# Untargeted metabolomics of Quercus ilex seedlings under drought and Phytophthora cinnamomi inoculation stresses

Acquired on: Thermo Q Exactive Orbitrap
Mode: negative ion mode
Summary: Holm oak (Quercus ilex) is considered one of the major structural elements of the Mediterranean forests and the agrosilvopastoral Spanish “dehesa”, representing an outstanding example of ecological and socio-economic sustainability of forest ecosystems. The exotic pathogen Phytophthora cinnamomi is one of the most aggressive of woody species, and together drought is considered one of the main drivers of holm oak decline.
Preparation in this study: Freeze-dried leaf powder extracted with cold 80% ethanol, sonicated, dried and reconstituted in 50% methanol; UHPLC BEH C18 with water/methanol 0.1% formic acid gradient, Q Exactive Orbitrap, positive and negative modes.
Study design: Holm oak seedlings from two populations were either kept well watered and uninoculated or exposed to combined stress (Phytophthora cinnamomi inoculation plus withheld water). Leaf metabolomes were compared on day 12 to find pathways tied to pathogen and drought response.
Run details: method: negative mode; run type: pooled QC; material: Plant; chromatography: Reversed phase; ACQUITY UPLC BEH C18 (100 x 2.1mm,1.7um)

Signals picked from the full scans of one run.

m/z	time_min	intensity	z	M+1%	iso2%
320.8907	8.87	4.5e5	-	-	-
827.4434	8.89	2.1e6	1	45	13
459.2024	8.89	1.4e6	1	18	-
128.9496	8.89	8.9e5	-	-	-
458.8886	8.89	5.8e5	-	-	-
452.8716	8.90	5.1e5	-	-	-
445.2441	8.91	1.8e6	1	25	-
975.4186	8.91	4.4e5	-	-	-
907.4310	8.93	2.0e6	1	44	-
317.1425	8.93	1.4e6	-	-	-
270.2074	8.94	5.7e5	-	-	-
389.2907	8.95	4.4e6	1	26	-
335.2226	8.95	1.5e6	1	23	-
543.2808	8.95	9.2e5	-	-	-
579.3018	8.95	6.6e5	-	-	-
154.9735	8.97	4.7e6	-	-	-
893.4305	8.97	1.9e6	1	42	-
977.4341	8.97	1.9e6	1	46	21
927.4049	8.97	1.5e6	1	53	26
457.2782	8.97	1.2e6	1	19	-
93.4986	8.97	1.1e6	-	-	-
93.4967	8.97	9.4e5	-	-	-
831.4302	8.97	7.6e5	1	46	47
913.3897	8.97	6.4e5	1	74	-
695.4008	8.97	6.4e5	1	51	-
961.4188	8.97	6.2e5	1	48	-
558.3254	8.97	5.5e5	-	-	-
93.6101	8.97	5.0e5	-	-	-
412.9662	8.98	1.6e6	-	-	-
331.2487	8.98	9.1e5	-	-	-
368.9762	8.98	6.5e5	-	-	-
561.2810	9.01	4.5e5	-	-	-
839.4435	9.04	4.2e6	1	54	-
907.4312	9.04	1.3e6	1	56	-
248.9497	9.04	8.0e5	-	-	-
693.3851	9.05	2.8e6	1	34	-
893.4306	9.05	1.4e6	1	47	-
761.3726	9.05	1.4e6	-	-	-
93.4986	9.05	9.2e5	-	-	-
978.4372	9.05	8.4e5	-	-	-
93.4967	9.05	8.0e5	-	-	-
248.9739	9.05	8.0e5	-	-	-
91.4605	9.05	7.0e5	-	-	-
204.9705	9.05	6.5e5	-	-	-
627.2631	9.06	2.3e6	1	31	-
208.0978	9.06	7.1e5	-	-	-
446.2675	9.08	3.0e6	1	27	-
293.0490	9.08	1.6e6	1	9	-
384.2672	9.08	1.3e6	1	22	31
462.2836	9.08	1.2e6	-	-	-
548.2292	9.08	8.1e5	-	-	-
535.3479	9.08	6.0e5	1	31	-
513.2681	9.08	5.3e5	-	-	-
466.2264	9.08	5.2e5	-	-	-
513.2314	9.08	4.4e5	-	-	-
480.2423	9.08	4.3e5	-	-	-
445.2443	9.09	8.1e5	-	-	-
679.4057	9.12	4.2e6	1	35	9
747.3954	9.12	3.0e6	1	40	-
269.1216	9.12	3.0e6	1	14	-
765.3521	9.12	8.8e5	-	-	-
831.3762	9.12	7.1e5	1	51	-
763.3883	9.13	4.6e6	1	45	-
280.8981	9.13	7.8e5	-	-	-
575.3073	9.13	7.7e5	-	-	-
493.2442	9.13	6.8e5	-	-	-
112.8192	9.13	6.3e5	-	-	-
339.2537	9.15	7.1e5	-	-	-
349.2148	9.16	3.7e6	-	-	-
693.3850	9.16	3.3e6	1	42	-
309.2069	9.16	2.2e6	1	21	-
78.9590	9.16	1.8e6	-	-	-
351.2117	9.16	1.3e6	-	-	-
761.3727	9.16	1.1e6	1	50	-
144.9233	9.17	2.6e6	-	-	-
575.2709	9.20	4.7e5	-	-	-
781.3470	9.21	1.3e6	1	56	-
831.3755	9.21	7.7e5	-	-	-
747.3713	9.21	5.3e5	-	-	-
825.4641	9.23	4.0e6	1	47	-
561.2914	9.23	3.1e6	-	-	-
239.0672	9.23	1.6e6	-	-	-
893.4515	9.23	1.3e6	1	58	-
575.3067	9.24	8.9e5	1	31	-
311.2226	9.24	5.6e5	1	18	-
233.1545	9.27	2.2e6	1	15	-
78.9590	9.27	2.0e6	-	-	-
125.0007	9.27	6.2e5	-	-	-
269.1311	9.30	4.8e6	1	14	-
341.2693	9.30	3.0e6	1	20	-
629.2788	9.30	6.0e5	-	-	-
409.2569	9.30	4.4e5	1	25	-
391.3062	9.31	4.7e5	-	-	-
144.9233	9.32	3.2e6	-	-	-
154.9282	9.32	4.9e5	-	-	-
99.9257	9.34	1.1e6	-	-	-
387.2863	9.35	1.4e6	-	-	-
252.9033	9.35	4.5e5	-	-	-
679.4058	9.36	1.4e6	1	34	-
562.2947	9.36	8.7e5	-	-	-
